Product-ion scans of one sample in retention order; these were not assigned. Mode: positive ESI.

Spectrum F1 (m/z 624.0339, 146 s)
125.9919 | 43; 287.9510 | 31; 289.9416 | 36; 331.9494 | 62; 351.9557 | 38; 393.9725 | 70; 413.9771 | 77; 415.9711 | 38; 455.9922 | 56; 475.9919 | 101; 477.9900 | 61; 514.2233 | 33; 540.0071 | 141; 558.0198 | 47; 622.0302 | 999; 624.0352 | 47

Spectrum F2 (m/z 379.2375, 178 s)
100.1127 | 67; 124.0731 | 73; 138.0914 | 87; 140.1060 | 55; 154.1258 | 74; 170.1169 | 118; 171.1482 | 265; 185.1643 | 93; 188.0531 | 999; 189.0549 | 89; 190.0506 | 61; 199.1424 | 65; 205.0793 | 330; 206.0860 | 63; 213.1604 | 122; 280.1678 | 65; 360.1734 | 60; 363.2258 | 274; 363.7237 | 113; 374.1874 | 56; 375.1940 | 57; 379.2367 | 391

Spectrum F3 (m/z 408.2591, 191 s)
114.1274 | 650; 115.1292 | 83; 128.1402 | 76; 138.0929 | 172; 140.1053 | 131; 154.1248 | 296; 155.1190 | 107; 158.1172 | 292; 159.1220 | 96; 168.1014 | 81; 170.1164 | 658; 171.1181 | 118; 186.1477 | 234; 187.1473 | 83; 188.0530 | 999; 189.0538 | 185; 205.0782 | 182; 237.1601 | 86; 257.1806 | 84; 392.2504 | 145; 406.7567 | 159; 408.2607 | 635

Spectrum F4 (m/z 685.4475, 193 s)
100.1120 | 298; 101.1168 | 45; 210.1481 | 73; 227.1736 | 178; 354.2749 | 999; 355.2772 | 212; 467.3588 | 495; 468.3603 | 92

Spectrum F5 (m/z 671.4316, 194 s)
100.1124 | 215; 185.1652 | 119; 210.1490 | 73; 213.1600 | 116; 340.2603 | 999; 341.2630 | 185; 453.3441 | 419; 454.3469 | 116

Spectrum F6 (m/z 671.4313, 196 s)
100.1127 | 240; 185.1648 | 135; 210.1488 | 99; 213.1597 | 127; 340.2603 | 999; 341.2636 | 160; 453.3432 | 341; 454.3489 | 95

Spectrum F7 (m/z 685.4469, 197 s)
100.1128 | 451; 199.1802 | 56; 210.1480 | 79; 227.1752 | 196; 354.2758 | 999; 355.2784 | 204; 467.3598 | 400; 468.3619 | 121

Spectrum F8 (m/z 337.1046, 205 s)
134.0951 | 70; 152.0552 | 78; 173.0335 | 49; 188.0539 | 210; 189.0502 | 49; 190.0551 | 50; 335.1823 | 189; 337.1058 | 999

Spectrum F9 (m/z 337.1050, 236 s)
157.0996 | 76; 335.1524 | 54; 335.2199 | 234; 337.1059 | 999

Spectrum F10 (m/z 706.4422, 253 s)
419.2379 | 78; 462.2719 | 51; 620.4119 | 63; 644.0118 | 65; 662.4466 | 123; 663.4507 | 65; 706.4429 | 999

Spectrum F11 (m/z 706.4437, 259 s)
223.1639 | 10; 316.2256 | 12; 333.2523 | 13; 350.2103 | 23; 391.2331 | 9; 401.2203 | 10; 403.2406 | 11; 419.2317 | 42; 421.2458 | 9; 428.2896 | 14; 444.2681 | 21; 462.2891 | 10; 506.2648 | 25; 575.4359 | 10; 619.4033 | 46; 620.4173 | 28; 644.4532 | 9; 662.4538 | 84; 663.4546 | 33; 664.4552 | 16; 678.4338 | 10; 706.4434 | 999

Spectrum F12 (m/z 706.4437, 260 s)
223.1716 | 9; 333.2501 | 13; 343.2269 | 9; 343.6999 | 11; 350.2124 | 21; 419.2341 | 40; 420.2348 | 14; 421.2447 | 12; 428.2869 | 15; 444.2673 | 18; 464.2552 | 9; 465.2463 | 9; 506.2643 | 15; 507.2648 | 10; 508.2444 | 10; 619.4091 | 39; 620.4135 | 22; 621.4078 | 11; 662.4539 | 90; 663.4540 | 29; 664.4525 | 15; 706.4445 | 999

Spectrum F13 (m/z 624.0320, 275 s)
268.9870 | 33; 289.9443 | 43; 290.9279 | 40; 329.9621 | 43; 331.9559 | 38; 395.9716 | 37; 413.9842 | 32; 415.9817 | 32; 455.9835 | 106; 475.9901 | 67; 477.9863 | 54; 478.9848 | 32; 540.0070 | 63; 558.0167 | 60; 622.0287 | 999; 624.0346 | 77

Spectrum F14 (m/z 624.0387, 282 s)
413.9751 | 37; 455.9775 | 34; 477.9855 | 65; 540.0086 | 108; 622.0284 | 999; 624.0311 | 60

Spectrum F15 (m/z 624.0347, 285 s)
100.1118 | 49; 269.9386 | 58; 290.9221 | 30; 291.9370 | 43; 297.1870 | 40; 331.9509 | 43; 349.9674 | 38; 393.9683 | 38; 395.9708 | 33; 413.9727 | 36; 455.9884 | 37; 475.9908 | 72; 477.9921 | 52; 540.0043 | 139; 558.0202 | 38; 622.0287 | 999; 624.0398 | 30

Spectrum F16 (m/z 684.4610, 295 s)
132.0081 | 95; 140.0517 | 70; 167.0816 | 103; 184.0451 | 80; 201.0677 | 293; 202.0739 | 74; 207.1739 | 65; 227.0445 | 112; 244.0743 | 128; 276.2321 | 93; 321.2463 | 69; 339.2621 | 64; 407.2356 | 129; 424.2626 | 308; 425.2472 | 151; 442.2737 | 71; 466.2872 | 82; 468.2498 | 78; 630.4292 | 107; 648.4435 | 102; 682.4418 | 71; 684.4601 | 999

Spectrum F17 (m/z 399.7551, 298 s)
100.1098 | 53; 114.1276 | 75; 138.0957 | 65; 170.1192 | 247; 173.0270 | 96; 183.1861 | 169; 184.1892 | 87; 186.1491 | 81; 188.0507 | 254; 190.0474 | 121; 205.0782 | 97; 211.1813 | 72; 240.1821 | 77; 296.2949 | 999; 297.2981 | 57; 298.2926 | 73; 383.2439 | 110; 383.7442 | 50; 399.7531 | 237

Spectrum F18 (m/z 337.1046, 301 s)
335.1785 | 53; 337.1041 | 999

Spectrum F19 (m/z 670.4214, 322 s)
199.0902 | 76; 670.4201 | 999

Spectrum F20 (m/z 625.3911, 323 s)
351.9633 | 83; 475.9896 | 101; 540.0012 | 55; 558.0120 | 53; 622.0285 | 739; 622.4371 | 65; 623.0296 | 320; 625.3937 | 999

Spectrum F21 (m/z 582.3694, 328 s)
268.1175 | 192; 337.1011 | 279; 582.3666 | 999

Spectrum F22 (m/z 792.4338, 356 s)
549.2875 | 58; 550.2811 | 45; 581.3099 | 141; 582.3245 | 55; 583.3168 | 40; 792.4344 | 999

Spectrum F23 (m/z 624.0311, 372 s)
227.9250 | 47; 246.9231 | 38; 269.9961 | 47; 289.9415 | 63; 290.9220 | 65; 291.9420 | 57; 331.9552 | 109; 337.1075 | 107; 373.9693 | 43; 393.7881 | 41; 393.9774 | 63; 413.9771 | 166; 415.9700 | 49; 455.9912 | 135; 457.9849 | 78; 475.9968 | 64; 477.9933 | 40; 520.0000 | 63; 540.0069 | 125; 622.0287 | 999; 624.0363 | 86

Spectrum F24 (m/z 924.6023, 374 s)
922.0125 | 64; 922.5958 | 999; 923.0159 | 39; 924.6077 | 122

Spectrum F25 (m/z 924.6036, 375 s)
922.0041 | 58; 922.5978 | 999; 924.6014 | 157

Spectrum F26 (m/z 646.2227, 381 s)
342.0717 | 132; 363.0660 | 286; 374.0720 | 126; 385.1818 | 209; 461.1346 | 136; 473.1317 | 167; 485.1181 | 121; 486.1258 | 148; 500.1501 | 96; 502.1602 | 999; 503.1653 | 682; 504.1571 | 253; 505.1663 | 125; 519.1046 | 105; 545.1669 | 126; 546.1556 | 463; 547.1519 | 139; 548.1505 | 81; 644.0126 | 99; 646.2236 | 969

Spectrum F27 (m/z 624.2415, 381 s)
141.0366 | 93; 172.0777 | 56; 212.0308 | 173; 290.9220 | 50; 311.1014 | 165; 312.1037 | 57; 313.2694 | 52; 357.1035 | 205; 359.1061 | 53; 451.1309 | 66; 455.9868 | 85; 475.9929 | 56; 477.9895 | 73; 479.1240 | 53; 480.1230 | 58; 497.1317 | 259; 498.1374 | 105; 499.1328 | 66; 540.0090 | 112; 558.0134 | 57; 622.0282 | 999; 624.2448 | 188

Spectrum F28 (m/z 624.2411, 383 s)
125.9925 | 67; 168.0019 | 61; 212.0326 | 51; 289.9356 | 51; 310.0153 | 58; 311.1024 | 75; 313.2762 | 51; 329.9551 | 68; 349.9584 | 67; 351.9672 | 54; 352.0607 | 103; 352.9333 | 57; 357.1054 | 106; 393.9692 | 76; 413.9766 | 99; 451.1283 | 79; 455.9915 | 51; 475.9855 | 53; 497.1326 | 157; 558.0207 | 71; 622.0276 | 999; 624.2343 | 53

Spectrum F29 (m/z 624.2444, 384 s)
267.9403 | 46; 287.9539 | 88; 290.0048 | 77; 331.9582 | 118; 357.0982 | 67; 393.9668 | 57; 395.9583 | 88; 415.9678 | 83; 451.1231 | 74; 475.9899 | 106; 497.1345 | 52; 540.0054 | 283; 541.0132 | 53; 558.0302 | 78; 622.0274 | 999

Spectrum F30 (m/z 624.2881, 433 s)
269.9389 | 81; 331.9499 | 53; 393.9713 | 114; 413.9876 | 86; 455.9801 | 65; 539.9987 | 172; 558.0114 | 117; 561.2509 | 81; 622.0295 | 999; 624.2919 | 76

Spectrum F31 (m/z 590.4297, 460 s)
337.1098 | 246; 393.3416 | 131; 590.4316 | 999

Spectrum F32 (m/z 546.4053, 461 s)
209.0462 | 206; 546.4057 | 999

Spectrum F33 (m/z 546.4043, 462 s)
209.0486 | 256; 224.0531 | 73; 546.4037 | 999

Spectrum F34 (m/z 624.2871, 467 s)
269.9355 | 93; 311.9413 | 68; 331.9547 | 72; 350.9494 | 53; 351.9624 | 59; 393.9702 | 62; 413.9725 | 43; 455.9826 | 47; 475.9946 | 66; 477.9908 | 140; 539.9997 | 78; 558.0251 | 76; 561.2449 | 126; 562.2579 | 95; 622.0240 | 999; 624.2905 | 65

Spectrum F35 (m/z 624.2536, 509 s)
247.9374 | 51; 267.9431 | 82; 291.9395 | 78; 331.9562 | 143; 393.9742 | 131; 395.9616 | 85; 413.9750 | 70; 455.9843 | 78; 477.2321 | 55; 478.0040 | 77; 491.2138 | 66; 501.2253 | 59; 502.2252 | 60; 519.2325 | 80; 521.2531 | 62; 536.2450 | 128; 537.2445 | 87; 540.0036 | 199; 605.2320 | 55; 622.0292 | 999; 622.1218 | 53; 624.2548 | 196

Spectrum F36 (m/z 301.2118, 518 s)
109.0994 | 47; 152.1484 | 52; 153.1308 | 49; 239.2414 | 52; 240.2404 | 134; 257.2455 | 111; 258.2495 | 409; 259.2502 | 43; 276.2623 | 89; 301.2120 | 999

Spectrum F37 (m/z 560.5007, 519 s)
301.2118 | 999; 302.2141 | 395; 303.2214 | 64; 560.5021 | 501

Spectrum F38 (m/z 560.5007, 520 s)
301.2119 | 999; 302.2151 | 266; 303.2182 | 44; 319.2225 | 38; 560.5010 | 411

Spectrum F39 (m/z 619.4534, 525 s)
199.0048 | 795; 331.9540 | 627; 337.1098 | 649; 351.9659 | 474; 373.9672 | 481; 393.9716 | 547; 475.9985 | 853; 477.9890 | 853; 539.9995 | 999; 558.0121 | 831; 617.4100 | 525; 617.4720 | 700

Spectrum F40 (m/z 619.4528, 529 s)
305.1354 | 534; 331.9571 | 333; 349.9613 | 391; 351.9616 | 513; 373.9741 | 497; 411.9775 | 375; 413.9727 | 666; 415.9718 | 380; 455.9825 | 375; 475.9947 | 455; 477.9858 | 428; 540.0099 | 999; 540.2427 | 518

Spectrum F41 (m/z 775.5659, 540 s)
144.1023 | 77; 156.1367 | 53; 200.1645 | 999; 200.1956 | 109; 201.1677 | 209; 758.5480 | 140; 759.5425 | 66; 760.5499 | 81; 775.5611 | 286

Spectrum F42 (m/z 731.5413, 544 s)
144.1010 | 123; 200.1635 | 999; 201.1674 | 129; 714.5181 | 143; 715.5222 | 73; 731.5411 | 319

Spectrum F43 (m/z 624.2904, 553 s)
199.0071 | 92; 291.9424 | 44; 329.1801 | 74; 331.9532 | 92; 393.9682 | 47; 475.9895 | 105; 476.2214 | 63; 503.2445 | 83; 517.2445 | 72; 535.2682 | 59; 540.0011 | 90; 540.0551 | 44; 545.2545 | 408; 546.2554 | 102; 573.2499 | 123; 574.2545 | 52; 585.4137 | 74; 605.2755 | 127; 606.2739 | 61; 622.0282 | 999; 622.4857 | 59; 624.2919 | 214

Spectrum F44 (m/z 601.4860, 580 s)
164.9861 | 310; 179.0017 | 705; 180.0015 | 114; 180.9814 | 720; 181.9791 | 152; 194.9965 | 999; 195.9959 | 220; 196.9770 | 309; 197.0122 | 758; 198.0126 | 140; 198.9920 | 435; 199.9903 | 114; 210.9920 | 316; 213.0078 | 539; 214.0072 | 220; 214.9865 | 467; 229.0027 | 897; 230.9993 | 142; 232.9967 | 152; 247.0132 | 319; 599.4277 | 231; 601.4856 | 708

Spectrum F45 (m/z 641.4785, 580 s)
121.0128 | 271; 137.0074 | 207; 153.0025 | 152; 156.0225 | 81; 171.0144 | 117; 179.0062 | 92; 183.0148 | 55; 194.9940 | 76; 196.9883 | 80; 199.0078 | 61; 201.0208 | 97; 213.0044 | 90; 229.0029 | 65; 337.1063 | 61; 599.4256 | 543; 600.4348 | 130; 601.4302 | 62; 601.4881 | 112; 601.5430 | 97; 603.4838 | 72; 622.4979 | 66; 641.4781 | 999

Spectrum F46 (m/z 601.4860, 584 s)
155.0871 | 71; 164.9863 | 238; 179.0012 | 436; 180.0024 | 112; 180.9817 | 301; 181.9801 | 59; 194.9973 | 338; 195.9956 | 106; 196.9735 | 159; 197.0119 | 253; 198.0121 | 98; 198.9904 | 138; 210.9909 | 227; 211.9910 | 53; 213.0068 | 344; 214.0070 | 74; 214.9848 | 278; 215.9866 | 68; 229.0013 | 366; 247.0129 | 168; 599.4389 | 66; 601.4868 | 999

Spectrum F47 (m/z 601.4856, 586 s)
164.9850 | 153; 179.0014 | 377; 179.9991 | 75; 180.9800 | 195; 194.9967 | 500; 195.9922 | 94; 196.9766 | 116; 197.0100 | 322; 198.0139 | 69; 198.9924 | 95; 210.9921 | 240; 211.9918 | 109; 213.0070 | 589; 214.0122 | 67; 214.9857 | 334; 215.9872 | 78; 229.0022 | 493; 230.0025 | 150; 231.0136 | 110; 232.9938 | 109; 247.0114 | 118; 601.4827 | 999

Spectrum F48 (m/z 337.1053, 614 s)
123.1150 | 50; 198.1877 | 30; 212.2068 | 30; 303.3044 | 38; 321.3141 | 75; 322.3227 | 46; 337.1046 | 999

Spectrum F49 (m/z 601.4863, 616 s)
164.9844 | 190; 165.9846 | 63; 179.0002 | 371; 180.0023 | 62; 180.9798 | 271; 182.9929 | 106; 194.9957 | 416; 195.9991 | 80; 196.9756 | 140; 197.0114 | 402; 198.9903 | 235; 210.9909 | 198; 213.0067 | 266; 214.0056 | 83; 214.9862 | 258; 215.9842 | 59; 229.0028 | 320; 230.0001 | 134; 232.9977 | 74; 247.0128 | 167; 267.0889 | 59; 601.4863 | 999

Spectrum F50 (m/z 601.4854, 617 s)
164.9852 | 263; 179.0008 | 378; 180.9797 | 253; 181.9786 | 105; 182.9953 | 63; 194.9940 | 295; 196.9747 | 112; 197.0123 | 535; 198.0099 | 89; 198.9900 | 218; 210.9915 | 238; 213.0052 | 442; 214.9863 | 299; 215.9861 | 70; 229.0019 | 527; 230.0014 | 107; 232.9963 | 86; 247.0114 | 210; 248.0107 | 66; 267.0900 | 102; 283.0879 | 62; 601.4855 | 999

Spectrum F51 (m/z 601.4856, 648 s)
164.9853 | 273; 179.0000 | 434; 180.0010 | 154; 180.9821 | 336; 182.9991 | 123; 194.9965 | 331; 196.9728 | 127; 197.0110 | 300; 198.0120 | 79; 198.9926 | 268; 210.9912 | 279; 213.0057 | 515; 214.0081 | 97; 214.9876 | 254; 229.0020 | 524; 230.0027 | 128; 230.9911 | 111; 232.9939 | 76; 247.0135 | 118; 267.0855 | 108; 281.1044 | 85; 601.4839 | 999

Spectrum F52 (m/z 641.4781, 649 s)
137.0103 | 145; 155.0258 | 95; 171.0133 | 78; 178.9977 | 70; 180.0033 | 84; 199.0048 | 89; 213.0064 | 107; 230.9987 | 55; 601.4808 | 85; 602.4870 | 96; 603.4891 | 135; 622.4799 | 90; 641.4747 | 999

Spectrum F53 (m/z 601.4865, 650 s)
164.9861 | 144; 179.0015 | 405; 180.0020 | 55; 180.9821 | 225; 194.9965 | 334; 195.9972 | 89; 196.9746 | 87; 197.0135 | 260; 198.9929 | 147; 210.9927 | 180; 213.0059 | 310; 214.0062 | 80; 214.9861 | 197; 215.9840 | 64; 229.0025 | 300; 230.9955 | 97; 232.9927 | 74; 247.0097 | 110; 248.0122 | 67; 267.0923 | 63; 283.0854 | 49; 601.4859 | 999

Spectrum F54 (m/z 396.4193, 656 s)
106.0682 | 36; 134.0954 | 222; 135.0995 | 86; 254.1000 | 45; 322.2452 | 39; 394.3463 | 999; 396.4203 | 56

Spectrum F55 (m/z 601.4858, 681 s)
164.9837 | 198; 165.9850 | 43; 179.0010 | 312; 180.0004 | 81; 180.9801 | 173; 194.9955 | 261; 195.9979 | 46; 196.9765 | 64; 197.0130 | 303; 198.0101 | 68; 198.9902 | 132; 210.9915 | 134; 213.0059 | 279; 214.9859 | 224; 229.0016 | 302; 229.9979 | 65; 232.9957 | 67; 247.0143 | 65; 267.0896 | 50; 281.1044 | 69; 283.0797 | 51; 601.4865 | 999

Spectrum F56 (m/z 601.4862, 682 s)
164.9862 | 56; 165.9834 | 90; 179.0020 | 196; 180.9813 | 117; 194.9966 | 200; 195.9939 | 62; 196.9763 | 96; 197.0116 | 173; 198.0106 | 60; 198.9892 | 227; 210.9897 | 184; 213.0060 | 261; 214.9863 | 149; 215.9911 | 53; 216.9992 | 48; 229.0019 | 250; 230.0018 | 57; 230.9988 | 67; 232.9783 | 43; 232.9961 | 91; 247.0108 | 89; 601.4850 | 999

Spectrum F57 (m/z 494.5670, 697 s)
493.2455 | 30; 494.3288 | 24; 494.5665 | 999

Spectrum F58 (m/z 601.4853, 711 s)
164.9856 | 173; 179.0001 | 339; 180.9819 | 190; 182.9943 | 79; 194.9965 | 266; 196.9763 | 108; 197.0105 | 316; 198.0117 | 57; 198.9910 | 117; 210.9901 | 213; 213.0049 | 305; 214.9852 | 169; 215.9828 | 116; 228.9996 | 301; 230.0039 | 80; 230.9884 | 60; 232.9982 | 69; 247.0112 | 113; 248.0110 | 63; 267.0881 | 77; 281.1074 | 61; 601.4829 | 999

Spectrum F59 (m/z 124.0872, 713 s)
107.0603 | 56; 124.0875 | 999

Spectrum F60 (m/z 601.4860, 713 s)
164.9851 | 162; 179.0020 | 206; 180.0025 | 79; 180.9794 | 130; 182.9954 | 50; 194.9968 | 205; 195.9948 | 72; 196.9749 | 96; 197.0103 | 280; 197.9736 | 49; 198.0081 | 53; 198.9900 | 127; 210.9916 | 146; 213.0066 | 308; 214.9854 | 167; 215.9857 | 54; 229.0012 | 262; 230.0009 | 52; 230.9976 | 63; 233.0033 | 49; 247.0139 | 141; 601.4855 | 999

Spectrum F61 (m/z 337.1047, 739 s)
268.1165 | 54; 335.2077 | 46; 337.1040 | 999

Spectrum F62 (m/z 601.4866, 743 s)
164.9848 | 184; 179.0011 | 230; 180.9803 | 221; 181.9811 | 73; 182.9933 | 49; 194.9976 | 225; 196.9752 | 116; 197.0100 | 185; 197.9777 | 68; 198.0101 | 105; 198.9913 | 133; 210.9900 | 190; 213.0074 | 371; 214.0096 | 68; 214.9870 | 212; 215.9872 | 77; 229.0017 | 386; 230.0015 | 111; 231.0120 | 70; 233.0031 | 59; 247.0114 | 107; 601.4855 | 999

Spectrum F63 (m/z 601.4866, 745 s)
164.9846 | 164; 179.0008 | 256; 179.0269 | 60; 180.9810 | 134; 182.9953 | 44; 194.9964 | 214; 196.9745 | 85; 197.0106 | 250; 198.9907 | 123; 210.9906 | 144; 213.0077 | 311; 214.9853 | 200; 216.9843 | 49; 229.0015 | 305; 230.0055 | 48; 230.9941 | 45; 232.9951 | 68; 247.0116 | 75; 267.0878 | 66; 281.1042 | 49; 283.0819 | 95; 601.4882 | 999

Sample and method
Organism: Cyanobacteria
MS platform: maXis
Study: Cyanobacteria Plate 32 33 34
MassIVE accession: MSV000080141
